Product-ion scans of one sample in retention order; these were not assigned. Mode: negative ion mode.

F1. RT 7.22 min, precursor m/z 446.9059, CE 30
BEGIN PEAKS
(116.853 236)
(132.096 239)
(146.961 757)
(174.956 9999)
(205.778 270)
(209.060 244)
(242.944 609)
(297.860 241)
(408.688 286)
END PEAKS

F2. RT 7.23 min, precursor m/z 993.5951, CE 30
BEGIN PEAKS
(84.045 304)
(90.098 309)
(177.077 556)
(222.177 297)
(277.181 640)
(347.222 362)
(395.244 9999)
(449.255 712)
(618.985 381)
(728.477 381)
END PEAKS

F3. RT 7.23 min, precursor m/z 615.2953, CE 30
BEGIN PEAKS
(479.320 9999)
(479.361 217)
(547.309 633)
END PEAKS

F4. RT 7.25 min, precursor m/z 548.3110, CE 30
BEGIN PEAKS
(96.960 348)
(283.744 209)
(479.322 269)
(480.324 9999)
END PEAKS

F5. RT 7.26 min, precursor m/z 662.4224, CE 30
BEGIN PEAKS
(111.005 667)
(116.928 1039)
(120.144 672)
(143.103 642)
(219.817 795)
(271.707 659)
(337.185 673)
(343.258 660)
(354.889 639)
(368.246 727)
(381.174 9999)
(470.256 685)
(590.768 702)
(649.847 790)
END PEAKS

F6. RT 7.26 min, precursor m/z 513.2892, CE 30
BEGIN PEAKS
(96.113 505)
(104.953 1850)
(156.895 807)
(227.095 502)
(240.929 648)
(297.280 5639)
(332.842 487)
(513.289 9999)
END PEAKS

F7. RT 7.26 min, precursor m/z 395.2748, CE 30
BEGIN PEAKS
(142.968 3359)
(146.938 9999)
(147.934 2737)
(151.852 3239)
(159.205 3054)
(160.860 3476)
(174.955 3784)
(176.795 3833)
(228.864 3269)
(277.181 6606)
(304.378 3259)
(363.185 3564)
END PEAKS

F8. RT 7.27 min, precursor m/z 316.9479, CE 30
BEGIN PEAKS
(112.985 9999)
END PEAKS

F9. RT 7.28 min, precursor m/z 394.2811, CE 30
BEGIN PEAKS
(103.911 4680)
(109.006 5126)
(130.087 9999)
(167.090 6332)
(324.109 5722)
END PEAKS

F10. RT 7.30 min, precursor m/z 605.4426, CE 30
BEGIN PEAKS
(112.985 4052)
(163.155 1025)
(171.102 1305)
(195.139 1310)
(209.118 1391)
(277.217 1706)
(291.197 1754)
(293.212 9999)
(295.228 2496)
(311.223 2558)
(451.440 1129)
(464.797 1025)
(479.321 4892)
(537.280 1462)
END PEAKS

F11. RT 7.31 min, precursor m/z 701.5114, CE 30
BEGIN PEAKS
(99.093 1852)
(106.106 1771)
(111.957 1858)
(127.051 2942)
(145.062 2873)
(248.166 1888)
(279.233 3850)
(286.037 1885)
(421.271 3166)
(437.116 2411)
(446.901 1943)
(450.083 1949)
(479.324 1831)
(701.511 9999)
END PEAKS

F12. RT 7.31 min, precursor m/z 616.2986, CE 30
BEGIN PEAKS
(85.120 446)
(102.954 485)
(114.932 379)
(126.099 411)
(147.163 384)
(158.880 370)
(257.027 438)
(335.219 397)
(427.005 468)
(479.320 800)
(480.324 9999)
(480.452 455)
(515.605 424)
(572.966 472)
END PEAKS

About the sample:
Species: Helicoverpa armigera
Mass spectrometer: Thermo Fusion Tribrid Orbitrap
Study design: Helicoverpa armigera larvae were fed an artificial diet with or without a recombinant Capsicum annuum protease inhibitor (rCanPI-7). Whole larvae were sampled at early, mid and late response times for lipidomics to study metabolic and lipid adaptation to dietary protease inhibitor stress.
This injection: material: whole larvae; treatment: artificial diet with rCanPI-7 protease inhibitor; time: late response (48 h); medium: artificial diet; method: negative mode
Project: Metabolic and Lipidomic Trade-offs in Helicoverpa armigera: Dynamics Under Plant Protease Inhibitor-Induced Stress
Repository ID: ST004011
